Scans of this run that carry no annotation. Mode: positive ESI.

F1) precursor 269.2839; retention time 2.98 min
[54.9660,294] [56.9360,114] [68.9361,72] [70.9830,59] [81.0581,49] [82.9930,55] [85.0880,44] [93.0871,21] [95.0890,44] [97.1200,42] [98.9881,999] [109.1230,33] [111.0980,38] [121.1500,23] [123.0520,37] [125.1370,40] [152.9960,24] [162.9790,24] [175.0560,23] [213.1320,33]

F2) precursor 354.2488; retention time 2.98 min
[56.9770,186] [58.9681,630] [84.9960,103] [87.0130,999] [88.0550,174] [93.9400,71] [97.0981,65] [99.0640,215] [99.9741,121] [101.0391,151] [103.0390,655] [123.1190,140] [131.9360,56] [135.8820,201] [155.0310,77] [158.0211,69] [188.1440,76] [190.0140,92] [195.9270,126] [196.8630,68] [202.9811,113] [209.0320,83] [210.0251,474] [217.9810,74] [225.1610,191] [251.9210,85] [268.2360,138] [271.7740,64] [277.8221,68] [280.3110,86] [285.2180,85] [289.9750,124] [291.0710,59] [297.7180,58] [336.1140,164] [345.0380,122]

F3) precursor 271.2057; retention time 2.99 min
[57.0870,999] [68.9281,295] [70.9800,515] [81.0920,290] [82.9760,340] [85.0921,208] [88.1230,590] [95.1120,456] [99.1071,410] [107.0190,288] [109.0810,416] [111.1481,299] [117.1410,293] [119.0771,198] [121.0530,215] [123.1300,375] [125.0600,193] [130.0921,317] [137.1190,242] [141.9491,730] [147.0680,218] [149.0670,216] [155.0590,324] [160.9451,185] [171.0360,210] [187.1780,175] [189.1070,286] [197.0240,348] [201.2000,180] [211.2231,277] [213.1430,234] [215.0731,316] [225.2760,240] [228.9730,440] [234.9960,185] [253.1060,346]

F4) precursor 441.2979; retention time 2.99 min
[59.0040,232] [73.9480,128] [98.9710,999] [99.9400,447] [101.9440,164] [115.1211,171] [117.1160,244] [132.9230,83] [164.8910,78] [165.2060,56] [184.9100,92] [200.8350,98] [203.0901,131] [229.8191,81] [233.1760,86] [237.2020,55] [244.9301,214] [265.0050,73] [268.1230,68] [284.1810,79] [285.1310,58] [300.9280,97] [303.2300,88] [315.2261,140] [325.0700,75] [326.1420,151] [332.0271,102] [342.9360,56] [343.9460,72] [351.8750,68] [352.2560,143] [353.1310,451] [389.2480,187] [396.4371,54] [407.2470,157] [425.4200,102]

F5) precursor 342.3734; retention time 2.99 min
[55.0111,158] [56.9630,471] [58.9660,83] [71.0610,100] [72.9160,329] [81.0810,109] [83.0070,156] [86.0091,201] [86.9240,80] [90.9740,181] [92.1070,120] [94.9500,76] [98.9990,999] [100.1171,493] [108.9320,95] [124.9710,107] [129.0610,79] [133.0851,86] [149.0850,108] [172.7921,70] [178.1361,82] [194.9060,99] [223.1691,157] [228.0510,138] [229.1900,82] [231.2750,71] [240.2090,135] [241.2770,83] [271.1981,120] [288.3290,80] [307.0360,113] [314.1350,84] [324.1271,122] [324.8010,79] [325.2511,171] [325.9400,77]

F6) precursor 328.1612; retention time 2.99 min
[56.9390,20] [72.9080,28] [98.9761,999] [174.9960,86] [177.0041,44] [221.1001,43] [221.8650,30] [222.1860,32] [223.0121,23] [226.0401,33] [239.1670,38] [239.9870,139] [269.0720,26] [311.2151,47]

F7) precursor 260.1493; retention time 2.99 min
[57.0000,236] [69.0710,62] [71.9660,72] [82.0040,58] [94.0250,87] [97.0500,138] [102.1250,68] [111.0770,270] [113.0531,999] [117.0381,94] [117.9360,79] [119.0791,65] [122.9480,92] [127.1180,59] [128.0770,60] [128.9711,135] [133.0120,64] [136.8890,99] [143.0890,74] [152.1910,57] [155.1250,75] [159.8390,78] [161.0390,110] [167.0170,114] [178.0470,87] [182.9350,76] [185.9410,93] [192.1700,60] [203.8461,66] [213.9841,99] [216.0271,232] [225.0871,77] [226.8510,101] [237.9080,56] [242.0230,102] [245.1480,57]

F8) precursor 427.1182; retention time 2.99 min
[56.9740,82] [71.0110,138] [81.0731,25] [97.0831,30] [121.0741,109] [139.1111,306] [149.0831,25] [157.1400,24] [167.0480,29] [185.1920,275] [203.0820,999]

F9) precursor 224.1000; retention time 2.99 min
[58.0400,70] [59.0160,89] [67.0721,67] [73.0331,521] [74.0080,232] [74.9310,152] [75.9521,56] [81.0980,60] [82.9330,57] [85.0451,60] [89.1030,78] [91.0641,171] [91.9370,113] [93.0350,174] [93.9150,91] [105.0650,111] [106.9621,53] [113.9960,54] [120.9830,67] [122.0311,60] [135.0880,77] [138.0271,57] [139.9840,55] [148.9980,562] [149.9640,999] [155.8571,135] [156.8691,61] [159.9300,71] [160.9080,86] [168.0100,114] [177.9811,84] [181.9810,59] [191.9461,111] [195.0560,66] [195.9190,129] [210.0540,124]

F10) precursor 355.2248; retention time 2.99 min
[56.8970,38] [67.0050,38] [71.0831,29] [73.0311,747] [91.0331,650] [95.0300,36] [162.9141,22] [268.7540,55] [269.1000,92] [284.9630,999] [299.1400,20] [338.9020,30]

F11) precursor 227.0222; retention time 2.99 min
[42.9030,47] [54.9431,146] [56.9660,81] [67.0430,44] [68.9850,256] [73.0180,64] [79.9891,39] [81.0740,53] [82.9920,91] [84.0531,39] [86.0650,25] [88.0571,75] [93.0630,64] [95.0820,117] [97.1161,56] [98.9801,31] [100.0580,541] [101.0041,55] [105.0390,67] [108.0160,999] [109.0810,64] [111.0610,60] [114.1550,135] [115.1210,148] [119.0280,41] [121.0381,25] [122.9200,64] [125.0040,26] [129.0480,24] [145.0920,35] [147.1041,52] [151.0120,76] [159.0830,28] [182.9621,36] [200.8431,40] [211.2431,47]

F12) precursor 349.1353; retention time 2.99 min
[59.0321,49] [71.0210,67] [84.9230,43] [95.0070,48] [119.0501,111] [121.1090,29] [126.9531,31] [132.8570,81] [135.0641,56] [137.0931,53] [146.9881,999] [148.9800,118] [171.0050,32] [175.0301,45] [178.8961,41] [185.0131,42] [198.1470,52] [203.2411,52] [212.9601,66] [216.2291,55] [229.0420,613] [231.0601,45] [233.1790,41] [239.1280,36] [251.2970,67] [270.1811,30] [271.0041,123] [272.0901,32] [275.2971,37] [286.1861,34] [291.0630,55] [302.7500,29] [303.1810,71] [304.1391,38] [331.2030,119] [331.8210,31]

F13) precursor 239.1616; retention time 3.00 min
[44.9171,139] [54.9120,38] [57.0560,238] [66.9501,62] [69.0490,36] [72.9870,324] [81.0621,50] [83.0560,61] [85.0280,65] [88.9800,200] [91.0780,549] [97.1150,103] [104.9611,273] [107.0550,52] [109.1150,82] [110.0010,45] [111.0910,49] [119.1361,56] [123.1121,170] [133.0450,133] [137.1511,71] [141.0220,36] [147.1130,38] [148.9890,57] [161.0380,62] [162.9680,73] [165.0431,102] [167.0181,50] [168.9560,50] [179.0460,126] [182.9881,50] [193.0531,72] [211.1600,49] [221.0721,999] [221.9890,56] [223.0370,37]

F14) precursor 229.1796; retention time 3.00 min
[54.9921,143] [56.9760,63] [59.9680,35] [66.9130,32] [68.9781,195] [71.0210,32] [73.1030,42] [80.0500,43] [83.0500,63] [85.0370,31] [93.0821,60] [95.0880,108] [97.1150,61] [98.9991,29] [100.0820,794] [105.0400,40] [108.0881,999] [109.1490,69] [114.0291,112] [115.0290,156] [120.9170,21] [123.1290,43] [129.1371,23] [141.9710,27] [147.1450,38] [151.0680,84] [154.9710,25] [159.0890,73] [165.1590,24] [175.0690,33] [201.1540,45] [211.0740,90] [212.0250,29]

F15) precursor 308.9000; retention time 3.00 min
[55.0790,33] [58.9671,999] [68.9690,28] [80.9880,41] [84.9981,38] [89.0040,25] [90.9160,71] [95.0790,58] [97.1341,30] [99.0750,72] [107.0490,30] [108.9810,50] [117.0710,112] [123.1280,252] [129.0420,32] [133.0621,45] [134.8540,29] [160.9980,34] [165.1410,29] [173.1700,31] [185.0160,21] [186.8510,30] [189.1130,27] [191.2290,47] [193.0990,20] [212.9770,34] [219.0161,45] [221.1571,31] [245.1761,57] [251.0131,36] [281.1001,75] [290.9970,50] [291.3570,43] [300.9430,28]

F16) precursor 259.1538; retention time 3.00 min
[54.9630,459] [57.0270,296] [71.0410,216] [81.0340,168] [83.0110,362] [85.9741,198] [90.9551,160] [96.8750,128] [98.8950,330] [101.0480,479] [105.0970,164] [106.9880,129] [111.0770,967] [129.0130,650] [130.9950,190] [135.1141,328] [147.0760,350] [157.0850,365] [158.9560,999] [161.0701,344] [162.0510,151] [170.9540,260] [175.1200,776] [180.9011,162] [182.8830,170] [185.0000,413] [189.0091,183] [196.9521,313] [201.1261,174] [203.1801,182] [204.7611,274] [212.9970,606] [215.0580,659] [216.8850,244] [241.0940,616] [244.1501,153]

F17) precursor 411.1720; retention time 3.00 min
[96.1081,53] [101.0821,68] [113.1381,42] [121.0430,64] [124.9300,63] [182.9891,77] [196.9960,87] [202.2060,54] [226.0031,87] [229.8781,133] [230.7840,147] [231.1820,166] [238.9880,48] [251.7641,63] [262.7531,61] [264.3170,44] [272.0490,71] [273.0040,289] [291.2150,41] [292.7350,57] [301.0120,46] [313.3381,52] [314.2901,68] [317.2870,46] [318.7360,44] [326.9890,999] [327.3400,259] [337.3370,74] [340.0770,50] [349.2590,49] [350.9610,111] [369.1730,519] [375.1291,148] [375.9960,55] [384.0790,154] [392.9810,79]

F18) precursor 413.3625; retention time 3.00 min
[56.9290,902] [58.8990,595] [71.0000,999] [72.9980,322] [73.9621,309] [97.0891,243] [101.9920,295] [111.1310,316] [121.8690,453] [132.8700,242] [135.0710,567] [161.0310,247] [167.0940,280] [180.1681,232] [190.1660,303] [191.1440,287] [193.1800,519] [197.9160,274] [210.2470,396] [226.0500,411] [255.2420,466] [269.0720,402] [281.2861,369] [290.9320,292] [301.0530,425] [302.2020,761] [307.9580,373] [343.1260,611] [352.9390,250] [361.2310,246] [368.0891,302] [379.3580,306] [386.1680,272] [396.0341,378] [396.9341,339] [411.8420,352]

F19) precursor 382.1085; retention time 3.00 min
[54.8991,112] [58.9640,354] [80.9501,80] [83.9860,102] [85.1170,83] [87.0191,252] [100.9711,382] [115.0810,306] [140.1200,115] [142.1030,181] [151.0860,66] [164.1081,177] [170.9540,109] [172.9870,131] [177.0230,81] [182.0250,69] [196.2020,76] [196.7881,76] [210.1280,76] [212.8910,156] [219.0170,74] [241.0080,999] [248.9960,78] [251.0891,108] [255.2110,103] [258.7520,118] [259.0730,64] [279.0140,127] [293.1631,62] [293.8700,63] [308.0331,123] [309.9800,80] [316.3920,66] [339.9091,100] [351.1050,122] [364.3441,185]

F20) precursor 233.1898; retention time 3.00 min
[54.9491,136] [56.9880,999] [58.9990,235] [68.9220,324] [70.9870,139] [80.9620,153] [90.9960,148] [93.0040,162] [95.0270,486] [97.1280,186] [101.0201,186] [104.9991,332] [107.0460,377] [108.9800,267] [111.0751,101] [117.0181,231] [119.1450,205] [121.1600,151] [131.1010,268] [133.1190,277] [135.0401,285] [144.9470,204] [150.8530,115] [159.1240,150] [162.9300,194] [167.9420,221] [173.0990,344] [175.9140,109] [177.1500,308] [187.1660,596] [188.8860,232] [205.0820,245] [214.9600,608] [217.0040,162] [218.2551,145] [218.8331,183]

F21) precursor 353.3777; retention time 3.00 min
[56.9180,999] [58.9961,140] [68.9320,180] [70.9870,381] [83.0441,340] [84.9960,461] [87.1171,181] [99.0411,878] [100.0890,331] [102.0871,100] [109.0981,314] [111.1211,461] [120.8891,177] [127.1010,176] [129.0481,252] [131.1021,146] [134.8710,123] [143.0260,128] [161.0071,144] [163.9141,190] [185.0700,172] [217.0680,143] [221.2080,129] [222.8610,97] [228.2550,107] [229.0620,111] [233.0361,140] [245.0700,106] [253.0500,108] [271.0840,123] [281.0001,281] [281.7770,118] [293.0630,264] [295.2231,147] [313.9631,107] [335.1981,445]

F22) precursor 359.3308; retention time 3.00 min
[54.9281,74] [72.9200,47] [80.9690,22] [90.9281,44] [99.0120,999] [100.1240,350] [135.9391,21] [149.0451,21] [177.0530,37] [207.0120,37] [217.1061,23] [224.9501,23] [226.1111,43] [237.9320,84] [269.1341,50] [270.2180,152] [340.9350,40] [341.3200,80]

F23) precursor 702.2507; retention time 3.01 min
[148.9450,336] [149.8260,194] [151.0081,312] [221.0251,414] [222.1090,522] [223.0571,653] [225.0441,248] [227.0881,370] [238.9470,314] [240.0371,370] [240.8780,356] [241.2630,184] [276.1430,194] [282.0000,321] [284.8420,460] [294.9750,218] [297.1840,556] [298.9620,200] [299.9590,396] [301.0080,999] [304.9900,194] [314.1870,352] [314.7491,334] [316.7780,573] [354.8990,243] [369.0221,340] [444.3770,277] [493.0770,218] [510.9450,223] [519.8710,192] [567.4180,231] [579.1060,246] [590.1120,333] [596.5790,213] [639.0620,309] [655.3420,179]

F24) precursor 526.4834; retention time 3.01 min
[99.0861,42] [100.1001,999] [122.0241,35] [181.0610,39] [184.9520,32] [185.9340,34] [215.9520,35] [270.9350,41] [282.8670,39] [293.9340,33] [304.2261,42] [334.7270,59] [348.8710,50] [372.1680,34] [382.8420,32] [391.0370,67] [399.2281,47] [409.1970,38] [421.6620,39] [423.8310,39] [427.0630,38] [437.3040,51] [442.1691,38] [445.3460,34] [454.5260,63] [455.7720,44] [457.3450,56] [467.3410,50] [471.1500,40] [472.2391,54] [481.4190,74] [485.1500,46] [505.3940,101] [506.8450,33] [508.3090,85] [510.1601,74]

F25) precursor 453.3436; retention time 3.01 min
[91.0620,395] [109.1471,458] [111.0090,306] [117.1310,230] [123.0560,177] [156.0981,173] [163.0500,231] [170.8270,180] [182.1060,189] [208.2170,149] [208.9420,176] [210.1820,758] [228.0620,311] [234.2140,147] [243.0990,192] [252.9870,346] [261.2780,176] [268.0741,594] [278.9810,154] [287.1521,211] [290.2660,212] [301.1011,151] [302.9470,185] [311.8480,509] [319.1911,303] [327.3290,234] [329.2121,350] [343.1400,252] [355.1460,217] [361.4350,294] [361.8040,241] [373.2100,245] [405.7410,158] [410.9470,446] [425.0530,160] [435.1680,999]

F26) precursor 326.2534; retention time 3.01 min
[56.9851,269] [58.9510,999] [71.0320,223] [82.0560,57] [83.1170,79] [85.0441,185] [86.0930,57] [88.0850,262] [89.0830,145] [93.0071,71] [95.0260,111] [99.9811,76] [111.0270,43] [114.9721,60] [116.9681,192] [121.1351,285] [130.9200,60] [135.0591,64] [137.1680,43] [153.0990,62] [162.0520,45] [170.1390,36] [175.0770,119] [177.9861,46] [183.0231,171] [188.0221,32] [199.1810,37] [206.9490,50] [209.0930,99] [210.0471,60] [212.2600,44] [216.2200,47] [238.7980,34] [263.0251,62] [308.2620,81] [309.0150,34]

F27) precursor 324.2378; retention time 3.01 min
[58.9870,995] [74.0030,249] [85.0090,149] [87.1120,459] [97.0771,358] [101.0131,999] [111.0720,167] [115.0710,826] [121.1061,207] [123.0890,177] [135.0791,138] [137.0631,378] [141.0970,128] [146.8931,171] [159.9250,209] [175.0080,127] [193.1031,416] [196.9840,179] [203.8771,126] [206.8740,141] [213.9681,173] [217.1000,311] [219.2320,212] [224.9861,219] [227.0410,156] [240.0710,138] [242.1080,203] [247.2120,174] [249.0211,344] [257.8740,128] [260.7880,144] [286.0130,238] [295.8491,227] [301.2161,158] [306.2551,318] [308.9980,144]

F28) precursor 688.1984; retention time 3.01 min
[151.0700,140] [164.9521,170] [221.2701,314] [224.9831,358] [227.9200,145] [240.1240,134] [286.0630,203] [289.0171,191] [299.0410,125] [299.8721,215] [317.2730,153] [341.2341,314] [355.0540,375] [356.6901,492] [357.1060,999] [358.1370,222] [359.0930,532] [359.7480,168] [360.7191,342] [361.1280,292] [363.2630,231] [370.1380,152] [372.2700,303] [430.1590,166] [431.1080,245] [432.2430,167] [433.0951,708] [439.6691,172] [484.7940,140] [511.5620,138] [512.2130,129] [523.9561,139] [545.7930,144] [584.0090,160] [641.9880,261] [678.4401,188]

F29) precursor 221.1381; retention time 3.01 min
[57.0330,38] [72.9771,924] [75.0021,48] [77.0240,27] [91.0571,999] [93.0981,21] [94.9861,138] [105.0991,51] [109.1361,23] [133.0731,21] [137.1000,24] [142.9230,52] [161.0910,30] [163.0420,20] [164.9790,20] [179.0900,28] [206.9840,24]

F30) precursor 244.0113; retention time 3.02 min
[54.9540,599] [57.9830,36] [73.0200,236] [81.0150,25] [83.0181,999] [84.9230,119] [111.9161,122] [114.1040,30] [117.0500,30] [121.0900,52] [129.9780,70] [131.9010,37] [133.9510,24] [141.9031,25] [157.9471,85] [159.9541,344] [162.0101,40] [163.1231,31] [170.0580,22] [177.9830,22] [186.0701,23] [188.0210,57] [213.9510,31] [216.0070,170] [226.2160,74] [231.7740,26] [234.0340,43]

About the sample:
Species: Homo sapiens
Instrument: Orbitrap Eclipse
Study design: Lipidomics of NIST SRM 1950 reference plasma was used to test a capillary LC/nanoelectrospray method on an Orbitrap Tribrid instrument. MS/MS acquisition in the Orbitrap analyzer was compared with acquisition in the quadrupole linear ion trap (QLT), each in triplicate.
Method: MS/MS in quadrupole linear ion trap
Material: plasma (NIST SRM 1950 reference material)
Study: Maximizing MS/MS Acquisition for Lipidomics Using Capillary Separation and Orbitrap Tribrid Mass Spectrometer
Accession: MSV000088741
